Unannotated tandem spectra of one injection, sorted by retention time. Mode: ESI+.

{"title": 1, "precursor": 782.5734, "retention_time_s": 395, "ions": {"124.9773": 24,"184.0547": 999,"185.0590": 44,"207.9799": 111,"599.5087": 104,"600.5038": 45,"601.5125": 26,"603.5380": 35,"782.5712": 62}}

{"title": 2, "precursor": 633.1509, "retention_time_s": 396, "ions": {"176.0438": 21,"301.0511": 29,"343.0064": 29,"357.0564": 40,"633.1492": 999}}

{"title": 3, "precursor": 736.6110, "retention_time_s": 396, "ions": {"184.0536": 16,"236.1338": 185,"239.2241": 19,"456.3651": 43,"457.3700": 25,"461.1980": 68,"467.3688": 56,"474.3736": 368,"475.3794": 106,"476.3804": 19,"480.3685": 24,"498.3767": 128,"499.3814": 34,"500.3945": 16,"521.4354": 15,"563.5068": 14,"575.4993": 43,"576.5074": 22,"597.4960": 18,"599.4919": 21,"637.4914": 28,"736.6118": 999}}

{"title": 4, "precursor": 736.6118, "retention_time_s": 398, "ions": {"163.9901": 26,"236.1324": 116,"456.3634": 29,"457.3712": 26,"461.1976": 121,"467.3680": 22,"474.3745": 432,"475.3797": 179,"476.3755": 29,"480.3650": 22,"481.3671": 21,"482.3789": 25,"498.3757": 167,"499.3756": 29,"500.3931": 59,"563.4929": 24,"575.5042": 30,"576.5013": 59,"597.4824": 23,"599.5096": 32,"619.4683": 22,"736.6098": 999}}

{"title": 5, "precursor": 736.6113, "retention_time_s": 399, "ions": {"120.9427": 28,"200.1060": 27,"236.1343": 170,"237.1318": 27,"239.2238": 18,"456.3624": 52,"461.2010": 92,"467.3695": 19,"474.3745": 462,"475.3785": 93,"476.3908": 19,"480.3629": 49,"498.3789": 144,"499.3832": 72,"500.3931": 78,"575.5001": 40,"576.5031": 46,"577.5021": 20,"599.5004": 82,"639.4910": 25,"734.5081": 20,"736.6114": 999}}

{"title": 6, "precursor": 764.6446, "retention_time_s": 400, "ions": {"144.0795": 45,"184.0520": 64,"236.1300": 99,"240.2297": 36,"277.2000": 36,"482.3792": 37,"498.3769": 192,"499.3823": 56,"500.3835": 71,"501.3965": 45,"502.4104": 262,"503.4168": 52,"575.5010": 75,"576.5046": 245,"577.5165": 109,"595.4849": 37,"599.4970": 37,"715.4394": 78,"761.5101": 38,"761.6072": 86,"762.6287": 241,"764.6397": 999}}

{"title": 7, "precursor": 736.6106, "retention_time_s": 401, "ions": {"124.9121": 22,"144.0801": 21,"176.0440": 22,"236.1321": 141,"237.1386": 24,"456.3671": 73,"461.1999": 131,"467.3640": 22,"474.3762": 408,"475.3781": 84,"476.3886": 38,"480.3678": 34,"482.3984": 28,"498.3737": 160,"499.3786": 49,"500.3981": 61,"501.3990": 26,"575.5028": 55,"576.5095": 23,"597.4825": 28,"599.4962": 52,"736.6129": 999}}

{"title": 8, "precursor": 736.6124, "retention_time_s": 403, "ions": {"120.9427": 37,"144.0827": 32,"163.9887": 71,"236.1354": 159,"237.1370": 26,"456.3654": 75,"461.2065": 143,"474.3760": 479,"475.3819": 125,"476.3852": 48,"480.3614": 28,"498.3758": 116,"499.3701": 33,"500.3923": 57,"501.3939": 34,"575.5024": 55,"576.5085": 52,"597.4865": 51,"599.5057": 97,"615.5026": 24,"733.5579": 48,"736.6109": 999}}

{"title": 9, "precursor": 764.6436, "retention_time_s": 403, "ions": {"109.0760": 45,"176.0522": 51,"184.0540": 144,"207.9785": 40,"236.1316": 148,"480.3616": 80,"484.3946": 52,"498.3745": 215,"500.3980": 107,"502.4057": 248,"503.4112": 68,"575.5030": 60,"576.5056": 266,"577.5113": 130,"595.4728": 48,"617.4511": 40,"618.4579": 43,"633.4437": 46,"665.4832": 55,"762.5250": 54,"762.6284": 360,"764.6452": 999}}

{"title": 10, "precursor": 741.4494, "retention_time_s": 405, "ions": {"109.0747": 39,"124.9122": 47,"142.9262": 40,"163.9891": 83,"184.0554": 42,"236.1344": 109,"456.3625": 40,"461.1982": 417,"462.2060": 101,"474.3738": 220,"475.3755": 95,"500.3869": 51,"577.5169": 45,"599.5013": 145,"600.5004": 71,"601.5216": 98,"603.5311": 36,"737.6133": 53,"738.5065": 40,"738.6248": 572,"739.6276": 378,"741.4485": 999}}

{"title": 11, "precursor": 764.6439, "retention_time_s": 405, "ions": {"109.0755": 66,"154.9889": 95,"184.0541": 163,"236.1323": 119,"239.2186": 63,"484.3993": 49,"498.3747": 218,"499.3848": 87,"500.3944": 67,"502.4037": 396,"503.4090": 113,"547.4343": 50,"575.5077": 107,"576.5029": 240,"577.5175": 108,"633.4681": 61,"761.4796": 60,"761.5556": 51,"761.6115": 59,"762.4978": 91,"762.6202": 336,"764.6454": 999}}

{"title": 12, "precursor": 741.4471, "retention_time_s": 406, "ions": {"124.9123": 44,"142.9264": 50,"163.9895": 76,"236.1354": 111,"237.1417": 46,"456.3631": 51,"461.1989": 505,"462.2049": 152,"474.3750": 364,"475.3751": 125,"500.3861": 95,"501.3810": 54,"576.5005": 43,"577.5277": 39,"599.5005": 201,"600.5044": 122,"601.5129": 75,"603.5457": 44,"737.6124": 54,"738.6284": 643,"739.6255": 295,"741.4488": 999}}

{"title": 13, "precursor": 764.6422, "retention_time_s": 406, "ions": {"153.1042": 43,"163.9863": 80,"184.0544": 126,"236.1349": 135,"345.0968": 56,"484.3912": 88,"498.3801": 173,"499.3791": 62,"500.3959": 93,"501.3981": 42,"502.3561": 38,"502.4090": 278,"503.4154": 68,"504.4103": 39,"575.4976": 58,"576.5095": 196,"577.5099": 131,"621.4867": 46,"761.6019": 54,"762.5095": 46,"762.6219": 270,"764.6439": 999}}

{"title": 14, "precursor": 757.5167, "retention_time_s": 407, "ions": {"95.0579": 95,"107.0598": 37,"149.1082": 42,"154.9886": 49,"161.1108": 43,"175.1265": 59,"184.0546": 250,"184.8693": 49,"263.2221": 125,"313.2666": 47,"337.2646": 70,"573.4797": 47,"575.5027": 363,"576.5072": 130,"577.5025": 68,"599.5057": 999,"600.5036": 424,"601.5131": 140,"602.5243": 40,"671.5294": 62,"672.5210": 51,"673.5459": 50}}

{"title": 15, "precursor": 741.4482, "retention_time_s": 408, "ions": {"120.9417": 52,"124.9141": 56,"163.9881": 148,"236.1313": 120,"456.3649": 50,"461.2015": 507,"462.2076": 65,"463.2135": 75,"474.3746": 253,"475.3732": 146,"476.3801": 58,"500.3868": 119,"597.4911": 71,"599.5023": 204,"600.5045": 108,"601.5186": 101,"603.5221": 68,"737.6210": 52,"738.5024": 59,"738.6257": 772,"739.6270": 444,"741.4475": 999}}

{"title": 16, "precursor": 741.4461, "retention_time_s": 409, "ions": {"120.9417": 61,"124.9137": 112,"142.9249": 38,"163.9872": 75,"236.1342": 154,"461.1994": 421,"462.2033": 59,"474.3773": 221,"475.3828": 111,"482.3830": 47,"500.3907": 83,"599.5011": 183,"600.5099": 89,"601.5130": 102,"602.5223": 55,"603.5306": 88,"604.5352": 59,"737.6207": 78,"738.4977": 60,"738.6273": 679,"739.6265": 377,"741.4456": 999}}

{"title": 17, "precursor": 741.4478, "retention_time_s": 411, "ions": {"120.9402": 67,"124.9142": 43,"142.9239": 47,"163.9870": 97,"236.1315": 99,"461.1989": 374,"462.2037": 138,"474.3774": 297,"475.3742": 128,"500.3914": 117,"501.3929": 37,"577.5067": 51,"597.4854": 73,"599.4969": 163,"600.5073": 109,"601.5178": 111,"602.5158": 95,"603.5342": 154,"604.5266": 39,"738.6221": 679,"739.6307": 455,"741.4469": 999}}

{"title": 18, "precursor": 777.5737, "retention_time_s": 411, "ions": {"124.0538": 29,"184.0544": 616,"189.0771": 28,"207.9810": 36,"284.8011": 35,"347.1678": 28,"575.4944": 59,"578.5302": 31,"591.4927": 28,"599.4965": 66,"739.4405": 48,"774.4358": 33,"774.6393": 33,"775.4395": 42,"775.5139": 35,"777.5735": 999}}

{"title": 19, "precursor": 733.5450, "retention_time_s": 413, "ions": {"163.9846": 51,"179.1583": 46,"184.0555": 61,"184.8695": 57,"236.1337": 98,"456.3721": 50,"474.3737": 465,"480.3686": 45,"498.3784": 142,"499.3794": 63,"573.4835": 71,"575.5040": 191,"576.5118": 50,"589.5083": 82,"597.4952": 105,"598.4922": 46,"619.4687": 108,"620.4714": 56,"637.5054": 52,"717.4534": 49,"731.4238": 48,"733.5479": 999}}

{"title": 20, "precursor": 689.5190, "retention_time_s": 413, "ions": {"161.1088": 24,"225.0932": 21,"573.4847": 18,"575.5055": 69,"590.5220": 27,"595.4656": 25,"686.4388": 33,"689.5193": 999}}

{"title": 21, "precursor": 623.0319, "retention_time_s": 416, "ions": {"125.9670": 48,"269.9210": 50,"287.9349": 48,"289.9318": 61,"291.9256": 62,"331.9440": 130,"351.9520": 92,"353.9445": 44,"393.9629": 204,"413.9709": 148,"415.9667": 135,"455.9824": 168,"457.9792": 43,"475.9897": 234,"477.9849": 403,"540.0042": 999,"541.0081": 124,"558.0162": 320,"623.0322": 952}}

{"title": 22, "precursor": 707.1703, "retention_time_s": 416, "ions": {"154.9870": 11,"155.0833": 12,"277.2057": 12,"285.9966": 12,"299.0515": 12,"301.0445": 17,"355.0611": 23,"356.0607": 14,"357.0637": 25,"360.0231": 13,"361.0247": 11,"365.1838": 14,"467.3671": 26,"507.3971": 25,"551.3257": 22,"563.5097": 14,"589.5113": 12,"611.4684": 20,"613.4859": 18,"705.3171": 11,"705.5067": 23,"707.1691": 999}}

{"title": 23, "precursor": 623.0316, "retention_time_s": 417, "ions": {"287.9373": 45,"291.9261": 49,"331.9442": 118,"351.9497": 82,"353.9456": 42,"393.9614": 217,"395.9551": 46,"413.9710": 133,"415.9644": 100,"455.9807": 201,"457.9763": 49,"475.9890": 182,"477.9854": 337,"540.0031": 838,"541.0047": 109,"558.0133": 265,"623.0316": 999}}

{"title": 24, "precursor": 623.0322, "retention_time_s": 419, "ions": {"289.9310": 59,"329.9495": 41,"331.9451": 101,"351.9519": 77,"373.9601": 39,"393.9635": 182,"395.9612": 38,"413.9739": 132,"415.9644": 128,"455.9820": 140,"457.9800": 47,"475.9882": 181,"477.9858": 340,"478.9915": 47,"540.0037": 832,"541.0070": 100,"558.0148": 302,"623.0314": 999}}

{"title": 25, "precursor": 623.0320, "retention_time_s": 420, "ions": {"248.9670": 34,"269.9236": 36,"287.9369": 37,"289.9307": 46,"290.9166": 36,"291.9253": 39,"329.9488": 40,"331.9440": 105,"351.9526": 81,"393.9640": 172,"395.9611": 54,"413.9697": 126,"415.9677": 123,"455.9820": 170,"457.9775": 49,"475.9914": 202,"477.9861": 283,"478.9895": 39,"540.0030": 761,"541.0059": 67,"558.0153": 239,"623.0306": 999}}

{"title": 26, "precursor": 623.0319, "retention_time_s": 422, "ions": {"125.9669": 43,"269.9212": 44,"289.9307": 55,"309.9396": 42,"331.9435": 118,"351.9519": 85,"352.9376": 46,"353.9443": 45,"373.9563": 48,"393.9635": 216,"413.9693": 154,"415.9679": 121,"455.9841": 169,"457.9794": 47,"475.9918": 234,"477.9856": 358,"540.0038": 867,"541.0047": 91,"558.0160": 351,"623.0316": 999}}

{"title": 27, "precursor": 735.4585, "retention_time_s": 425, "ions": {"120.9413": 347,"163.9874": 999,"236.1333": 335,"456.3665": 176,"461.1987": 158,"474.3772": 824,"475.3784": 352,"498.3730": 271,"500.3872": 220,"575.5020": 619,"576.5023": 303,"597.4834": 838,"598.4928": 270,"599.5017": 186,"619.4650": 496,"620.4717": 350,"635.4661": 546,"636.4670": 358,"695.4617": 290,"717.4481": 431,"733.4440": 274,"733.5471": 348}}

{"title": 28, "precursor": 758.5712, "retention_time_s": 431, "ions": {"97.0753": 37,"123.0934": 24,"124.9747": 25,"161.1141": 25,"184.0545": 999,"185.0583": 43,"245.2119": 23,"263.2196": 26,"337.2593": 27,"461.1982": 32,"575.5023": 49,"576.5110": 25,"599.5013": 249,"600.5061": 121,"601.5211": 83,"603.5298": 26,"755.4167": 21,"755.4628": 21,"756.4502": 31,"758.5682": 88}}

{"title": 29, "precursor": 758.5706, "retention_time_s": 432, "ions": {"86.0682": 24,"95.0577": 22,"124.9770": 25,"175.1314": 29,"176.0478": 21,"184.0545": 999,"185.0569": 81,"263.2255": 22,"461.2019": 24,"575.5128": 55,"576.5113": 46,"599.5040": 191,"600.5049": 103,"601.5173": 54,"603.5340": 23,"673.5391": 46,"755.4265": 28,"758.5723": 69}}

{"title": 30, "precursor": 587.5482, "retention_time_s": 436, "ions": {"148.0225": 14,"175.0365": 14,"184.9652": 19,"291.2198": 17,"415.8432": 27,"558.0049": 17,"585.2828": 16,"585.4801": 32,"585.5297": 15,"587.5474": 999}}

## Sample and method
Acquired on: impact HD
Study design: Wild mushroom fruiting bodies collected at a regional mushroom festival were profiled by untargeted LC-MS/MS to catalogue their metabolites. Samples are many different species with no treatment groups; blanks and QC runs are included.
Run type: pooled QC
Title: Mount Pisgah Mushrooms 2019 Samples
Tags: Mushrooms, Mount Pisgah
